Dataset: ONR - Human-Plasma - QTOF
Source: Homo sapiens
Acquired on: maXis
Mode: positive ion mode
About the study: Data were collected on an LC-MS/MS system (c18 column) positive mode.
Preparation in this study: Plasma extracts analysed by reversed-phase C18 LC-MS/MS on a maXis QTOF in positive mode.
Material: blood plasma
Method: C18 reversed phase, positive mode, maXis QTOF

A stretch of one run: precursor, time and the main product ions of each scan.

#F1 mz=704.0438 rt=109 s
```
602.0311/9
644.0078/100
645.0153/12
646.0198/5
```

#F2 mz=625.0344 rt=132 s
```
477.9899/4
540.0061/12
622.0280/100
623.0305/18
```

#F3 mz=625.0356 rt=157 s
```
477.9899/4
540.0057/11
558.0179/4
622.0292/100
623.0325/19
```

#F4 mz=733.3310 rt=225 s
```
120.0808/27
175.0704/36
185.0553/49
187.0712/64
242.0772/44
359.1196/28
445.2509/69
574.2932/45
645.3306/100
646.3339/50
```

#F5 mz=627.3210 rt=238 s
```
541.0093/7
542.0095/11
560.0267/7
569.3140/7
622.0314/5
623.0361/7
624.0344/100
625.0325/37
627.3187/63
```

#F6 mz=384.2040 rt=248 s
```
151.0403/5
204.1363/6
218.0991/6
381.6946/6
384.2026/100
```

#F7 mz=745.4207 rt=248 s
```
133.0858/2
644.0088/2
745.4191/100
```

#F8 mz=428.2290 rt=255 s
```
80.9483/3
89.0598/4
233.0758/4
262.1771/2
277.0997/3
425.2690/3
425.7174/4
428.2293/100
```

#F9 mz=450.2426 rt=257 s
```
89.0606/2
133.0858/4
177.1129/3
287.1509/2
447.2376/5
447.7359/3
448.2363/2
450.2431/100
```

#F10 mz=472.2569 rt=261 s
```
133.0841/2
144.0752/2
277.1035/1
290.2092/1
291.2142/2
447.2337/1
469.2440/2
469.7474/3
470.2585/1
472.2563/100
```

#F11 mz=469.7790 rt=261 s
```
133.0842/97
177.1154/100
452.2616/94
```

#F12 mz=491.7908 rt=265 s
```
89.0584/100
103.0383/61
255.2109/71
367.0475/68
489.1673/64
```

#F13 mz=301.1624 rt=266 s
```
184.9458/4
197.1153/9
228.0993/5
255.1095/7
255.1576/53
256.1621/12
301.1618/100
```

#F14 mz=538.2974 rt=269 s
```
131.0690/1
133.0858/2
144.0777/2
166.0907/1
177.1111/1
425.1702/1
535.2919/2
535.7851/2
536.2955/1
538.2960/100
```

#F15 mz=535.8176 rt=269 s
```
133.0854/100
177.1119/78
534.2521/70
```

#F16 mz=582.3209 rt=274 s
```
89.0593/5
580.3243/3
582.3212/100
```

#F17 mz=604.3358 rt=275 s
```
89.0594/1
133.0848/2
144.0749/2
177.1115/3
194.9358/1
601.3125/2
601.8245/2
604.3342/100
```

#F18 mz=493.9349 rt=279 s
```
328.2313/6
346.2385/11
365.2564/8
427.1900/5
474.2875/6
481.2530/5
492.2190/5
492.2959/100
493.9370/6
```

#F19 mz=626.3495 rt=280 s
```
541.0082/15
559.0276/4
623.0312/100
624.0364/27
```

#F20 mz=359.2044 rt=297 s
```
255.0891/6
255.1592/15
313.1971/34
314.2042/9
359.2053/100
```

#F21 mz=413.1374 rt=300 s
```
142.9385/100
144.9359/7
157.0990/5
197.1307/9
213.1636/11
253.1942/16
254.1961/4
271.2061/7
```

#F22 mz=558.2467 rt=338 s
```
142.9379/100
438.3000/44
439.3004/20
460.2819/14
```

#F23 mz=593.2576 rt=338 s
```
229.9655/9
454.2620/53
455.2610/14
472.2728/100
473.2738/20
490.2829/14
552.2259/46
553.2330/16
570.2407/18
571.2465/9
```

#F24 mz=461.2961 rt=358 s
```
141.0179/32
165.0905/18
191.1065/100
205.1219/58
217.1217/35
245.1539/16
269.1915/29
271.2041/12
287.1982/39
316.2651/30
```

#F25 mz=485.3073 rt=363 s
```
398.9310/5
482.2737/5
483.2889/14
485.3091/100
```

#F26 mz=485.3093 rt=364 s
```
123.0422/4
483.2887/11
485.3060/100
```

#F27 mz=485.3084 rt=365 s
```
137.1322/3
483.2935/12
485.3069/100
```

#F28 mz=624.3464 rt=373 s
```
255.2105/14
477.9906/5
540.0057/13
558.0170/4
622.0287/100
```

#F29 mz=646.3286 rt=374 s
```
451.2823/16
469.2934/100
470.2957/28
646.3253/9
```

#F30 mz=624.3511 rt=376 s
```
540.0061/12
622.0289/100
```

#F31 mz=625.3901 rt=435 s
```
477.9897/5
540.0065/12
558.0175/4
622.0291/100
623.0319/26
```

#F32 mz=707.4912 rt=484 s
```
425.2830/6
707.4922/100
```

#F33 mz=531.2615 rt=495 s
```
361.2336/4
375.1716/5
529.3575/2
531.2619/100
```

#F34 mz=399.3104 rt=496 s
```
311.2953/80
312.2986/30
399.3084/100
```

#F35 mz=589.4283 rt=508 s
```
80.9498/2
519.2593/4
587.5466/19
589.4278/100
```

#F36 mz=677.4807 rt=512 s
```
677.4813/100
```

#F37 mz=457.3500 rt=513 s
```
97.1016/2
135.0796/1
343.2196/10
344.2225/4
345.2358/3
457.3492/100
```

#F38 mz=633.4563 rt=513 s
```
343.2205/15
345.2377/15
355.2205/4
633.4548/100
```

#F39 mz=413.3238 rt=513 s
```
217.1064/2
343.2207/8
345.2351/12
413.3237/100
```

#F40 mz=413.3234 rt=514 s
```
62.9804/3
345.2383/15
346.2331/3
413.3250/100
```

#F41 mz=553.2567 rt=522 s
```
419.1803/5
550.6266/93
551.6313/42
553.2557/100
```

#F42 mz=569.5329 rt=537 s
```
113.0770/8
295.2846/9
310.3122/7
311.2898/7
313.2936/8
317.2521/11
551.5173/17
566.6266/11
567.3505/24
569.5351/100
```

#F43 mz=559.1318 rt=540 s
```
558.3698/4
559.1319/100
559.4164/10
```

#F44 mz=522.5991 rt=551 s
```
522.5997/100
```

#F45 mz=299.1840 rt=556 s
```
102.0908/100
116.1056/65
130.1203/41
184.8876/97
```

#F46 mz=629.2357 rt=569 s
```
331.1019/100
332.1056/21
343.1026/32
344.0991/7
629.2313/5
```

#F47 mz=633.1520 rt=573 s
```
73.0467/2
140.0661/2
223.0612/2
225.0611/3
285.0095/2
287.0099/2
311.2911/2
355.0695/3
357.0735/3
633.1505/100
```

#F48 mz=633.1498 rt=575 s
```
73.0489/2
80.9485/2
184.8904/2
225.0607/4
256.8199/2
329.1583/2
355.0652/4
356.0689/3
357.0700/5
633.1497/100
```

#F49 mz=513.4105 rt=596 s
```
181.0858/7
184.8900/18
256.2654/5
283.2585/7
284.8179/6
295.1118/6
511.2922/12
513.4134/100
```

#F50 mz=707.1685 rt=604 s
```
223.0637/2
285.0114/1
287.0048/1
299.0717/2
355.0699/2
356.0695/3
357.0670/3
361.0309/1
373.1001/2
707.1698/100
```

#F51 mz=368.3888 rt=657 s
```
80.9480/4
123.0793/4
237.1079/8
284.2961/4
309.1348/6
368.3884/100
```

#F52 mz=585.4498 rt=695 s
```
80.9482/7
82.9468/4
121.0616/5
123.0410/6
197.0784/5
267.1226/5
307.1578/4
529.3864/5
582.3712/5
585.4495/100
```

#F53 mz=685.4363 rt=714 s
```
685.4362/100
```

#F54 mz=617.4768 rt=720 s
```
455.9957/5
477.9875/8
540.0062/17
558.0184/7
559.5164/100
560.5218/45
561.5247/11
615.5804/57
617.4689/6
```

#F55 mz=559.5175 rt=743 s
```
80.9500/4
90.9784/4
123.0420/4
143.0453/4
181.0816/4
195.1002/9
197.0805/7
239.1203/4
557.4924/5
559.5181/100
```

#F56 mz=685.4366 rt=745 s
```
123.0409/5
158.9623/6
181.0847/6
216.9182/4
226.9502/6
283.1111/4
325.1610/4
329.1540/4
683.4553/6
685.4330/100
```

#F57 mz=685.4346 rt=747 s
```
175.0350/6
179.1040/5
181.0872/6
195.0972/8
207.0997/6
226.9506/7
407.0142/4
683.3395/5
683.4319/5
685.4372/100
```

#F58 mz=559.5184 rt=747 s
```
90.9759/5
107.9646/5
123.0422/6
158.9641/8
163.0738/5
177.0876/6
216.9218/7
557.4407/5
557.4859/5
559.5161/100
```

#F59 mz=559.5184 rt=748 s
```
90.9768/7
123.0403/5
158.9631/6
179.0644/4
209.0735/6
239.0924/4
557.3753/5
557.4350/5
557.4915/4
559.5173/100
```

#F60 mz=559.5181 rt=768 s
```
123.0403/7
158.9667/6
177.0886/5
197.0780/5
223.0919/6
237.1077/7
295.1511/5
557.4028/5
557.4426/7
559.5170/100
```

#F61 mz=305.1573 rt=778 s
```
249.1108/6
303.1143/4
303.1407/13
305.1563/100
```

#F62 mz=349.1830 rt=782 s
```
123.0809/4
179.0633/4
291.1544/4
347.1706/10
349.1838/100
```

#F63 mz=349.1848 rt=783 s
```
80.9476/3
123.0388/3
235.0948/3
293.1357/3
347.1707/13
349.1835/100
```

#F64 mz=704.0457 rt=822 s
```
602.0220/5
644.0106/100
645.0131/15
```

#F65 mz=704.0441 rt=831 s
```
602.0212/9
644.0131/100
645.0172/12
646.0206/5
```
